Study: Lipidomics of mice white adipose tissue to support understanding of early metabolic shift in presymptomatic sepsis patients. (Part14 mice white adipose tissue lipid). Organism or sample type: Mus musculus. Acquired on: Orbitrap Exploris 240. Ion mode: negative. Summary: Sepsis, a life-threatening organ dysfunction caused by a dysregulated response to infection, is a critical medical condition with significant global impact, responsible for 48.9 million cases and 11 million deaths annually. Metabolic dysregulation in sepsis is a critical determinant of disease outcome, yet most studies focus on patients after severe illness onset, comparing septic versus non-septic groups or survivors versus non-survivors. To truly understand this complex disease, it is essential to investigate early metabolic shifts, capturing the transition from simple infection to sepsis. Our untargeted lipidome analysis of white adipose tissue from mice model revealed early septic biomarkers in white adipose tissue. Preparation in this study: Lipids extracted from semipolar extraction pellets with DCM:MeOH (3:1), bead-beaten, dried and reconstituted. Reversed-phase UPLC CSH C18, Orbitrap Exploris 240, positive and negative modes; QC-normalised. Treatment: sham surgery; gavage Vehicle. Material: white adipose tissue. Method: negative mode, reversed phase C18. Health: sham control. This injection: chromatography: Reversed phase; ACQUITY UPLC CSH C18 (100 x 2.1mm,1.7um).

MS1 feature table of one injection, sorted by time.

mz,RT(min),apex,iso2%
257.819,10.24,1.9e5,-
679.496,10.24,1.6e5,-
219.845,10.25,9.6e5,-
1088.157,10.25,1.6e5,106
935.111,10.25,1.6e5,-
231.918,10.26,2.2e5,-
229.921,10.28,3.3e5,-
255.822,10.29,2.0e5,-
1139.153,10.29,1.8e5,-
1031.156,10.30,2.1e5,-
736.528,10.33,3.1e5,18
917.185,10.34,2.5e5,72
936.110,10.35,3.9e5,83
932.107,10.36,2.8e5,-
926.081,10.36,2.7e5,95
1006.122,10.36,2.3e5,58
934.105,10.36,2.2e5,-
996.079,10.36,2.0e5,100
922.078,10.36,1.9e5,100
760.311,10.36,1.8e5,-
766.343,10.37,2.4e5,70
757.448,10.38,1.7e5,-
756.314,10.39,3.8e5,105
461.116,10.39,3.7e5,-
729.106,10.39,1.7e5,-
907.207,10.41,8.9e5,77
762.565,10.41,7.0e5,-
1085.128,10.41,6.0e5,108
817.157,10.42,1.2e6,69
1113.151,10.42,3.7e5,-
1122.176,10.42,3.0e5,-
685.486,10.42,2.8e5,-
933.107,10.42,2.5e5,-
1194.156,10.42,1.9e5,-
1131.124,10.42,1.9e5,83
1112.100,10.42,1.9e5,-
727.108,10.43,3.7e5,-
1130.173,10.43,2.8e5,-
1012.201,10.43,2.3e5,-
889.196,10.43,1.6e5,-
507.121,10.43,1.6e5,-
789.144,10.44,2.0e5,68
971.508,10.44,1.6e5,-
1021.219,10.45,5.7e5,-
1145.200,10.45,2.5e5,-
1032.471,10.45,2.3e5,-
1141.230,10.45,2.3e5,-
729.177,10.45,2.2e5,-
1048.238,10.45,2.0e5,-
880.519,10.45,2.0e5,-
912.467,10.45,1.9e5,-
851.512,10.45,1.8e5,-
864.505,10.46,2.9e5,-
1025.109,10.46,2.6e5,-
824.497,10.46,2.6e5,58
903.516,10.46,2.1e5,-
390.094,10.46,2.0e5,-
819.594,10.47,8.2e5,-
1166.122,10.47,7.4e5,-
1079.171,10.47,7.1e5,71
1168.118,10.47,3.7e5,-
810.525,10.47,3.4e5,-
203.074,10.47,3.1e5,-
804.197,10.47,2.1e5,-
1109.177,10.47,1.9e5,-
1192.156,10.47,1.7e5,-
1120.136,10.48,1.0e6,-
896.497,10.48,8.1e5,17
1164.124,10.48,6.1e5,-
744.545,10.48,6.0e5,-
1054.248,10.48,5.7e5,36
1174.151,10.48,3.8e5,-
1050.251,10.48,2.9e5,-
1140.232,10.48,2.7e5,-
803.196,10.48,2.4e5,-
911.463,10.48,1.9e5,-
940.483,10.48,1.8e5,-
1067.219,10.48,1.8e5,-
1182.128,10.48,1.8e5,-
850.501,10.48,1.7e5,-
1059.232,10.48,1.6e5,-
1175.151,10.49,4.9e5,60
902.513,10.49,3.8e5,-
1022.216,10.49,3.6e5,-
1123.175,10.49,2.7e5,-
1137.245,10.49,2.4e5,-
872.496,10.49,2.3e5,-
1069.217,10.49,2.2e5,-
1094.443,10.49,1.9e5,-
1185.127,10.49,1.8e5,-
1032.248,10.50,1.2e6,13
1051.249,10.50,1.0e6,97
225.025,10.50,9.1e5,-
203.087,10.50,7.0e5,-
964.484,10.50,5.5e5,-
1026.394,10.50,2.9e5,-
1112.148,10.50,2.8e5,-
1131.117,10.50,2.2e5,-
886.578,10.50,1.7e5,-
241.056,10.51,1.2e6,-
224.027,10.51,1.1e6,11
1139.237,10.51,4.2e5,-
1026.146,10.51,3.7e5,-
1138.242,10.51,3.3e5,-
1146.085,10.51,2.9e5,-
1026.108,10.51,2.8e5,-
1169.118,10.51,2.7e5,-
1069.144,10.51,2.2e5,-
805.196,10.51,1.8e5,-
1147.198,10.51,1.7e5,-
811.529,10.51,1.7e5,-
745.547,10.51,1.6e5,-
1142.086,10.52,6.7e5,69
1165.124,10.52,6.3e5,-
1167.121,10.52,5.4e5,-
1141.087,10.52,3.9e5,-
1070.145,10.52,2.6e5,-
1184.127,10.52,2.3e5,-
1026.173,10.54,5.1e5,-
1102.115,10.54,3.1e5,-
1183.128,10.54,1.6e5,-
1137.145,10.54,1.6e5,-
1130.110,10.55,1.9e5,-
595.101,10.57,5.0e5,40
1145.084,10.57,3.3e5,-
1140.085,10.58,4.0e5,-
1027.144,10.58,3.6e5,31
792.552,10.59,7.7e5,17
1025.169,10.59,4.6e5,-
750.544,10.59,3.8e5,-
840.612,10.59,2.6e5,-
954.125,10.59,2.2e5,-
581.526,10.61,1.6e5,-
1012.201,10.63,3.0e5,-
1014.199,10.64,1.9e5,-
875.145,10.65,3.0e5,81
304.914,10.67,7.2e5,-
967.194,10.67,5.7e5,-
1011.200,10.67,3.5e5,-
574.497,10.68,6.6e5,36
652.513,10.68,3.3e5,-
673.414,10.68,2.4e5,35
803.105,10.68,2.3e5,-
893.155,10.69,7.0e5,73
601.516,10.69,5.1e5,11
1013.199,10.69,3.1e5,-
965.195,10.70,6.8e5,-
663.385,10.70,2.6e5,68
788.581,10.72,8.9e5,-
830.591,10.73,8.3e5,16
341.049,10.73,1.8e5,-
694.299,10.74,2.4e5,85
704.328,10.74,1.7e5,65
764.581,10.83,8.3e5,15
626.536,10.83,3.2e5,13
773.499,10.85,1.9e5,-
820.597,10.86,1.8e5,-
210.950,10.87,5.3e5,-
256.955,10.87,4.7e5,-
705.512,10.87,4.6e5,12
786.369,10.90,6.5e5,74
743.139,10.90,4.9e5,57
780.336,10.90,4.9e5,-
891.176,10.90,2.4e5,-
856.607,10.91,4.6e5,18
777.473,10.91,3.3e5,-
1131.132,10.92,2.9e5,-
810.527,10.92,1.9e5,-
953.122,10.94,4.4e5,-
956.120,10.94,2.2e5,-
782.330,10.94,2.1e5,-
494.106,10.94,2.0e5,-
221.025,10.96,4.3e5,-
880.501,10.96,2.3e5,-
954.122,10.97,3.9e5,-
229.874,10.97,2.7e5,-
1071.167,10.98,6.9e5,101
818.532,10.98,4.0e5,15
492.109,10.98,2.2e5,-
271.921,10.98,1.7e5,-
784.327,11.00,1.9e5,-
653.442,11.02,1.9e5,-
207.976,11.02,1.5e5,-
774.544,11.03,7.9e5,-
657.416,11.03,2.5e5,-
724.528,11.03,1.7e5,-
666.312,11.05,6.6e5,67
660.277,11.05,5.2e5,-
585.454,11.05,4.9e5,8
664.309,11.12,2.1e5,-
1139.154,11.18,1.6e5,-
790.596,11.19,2.9e5,14
700.528,11.21,4.9e5,-
776.559,11.26,1.8e5,-
1072.167,11.29,6.4e5,58
1071.167,11.29,5.9e5,-
733.318,11.33,9.1e5,-
966.195,11.33,1.8e5,44
965.195,11.33,1.7e5,-
692.327,11.33,1.7e5,-
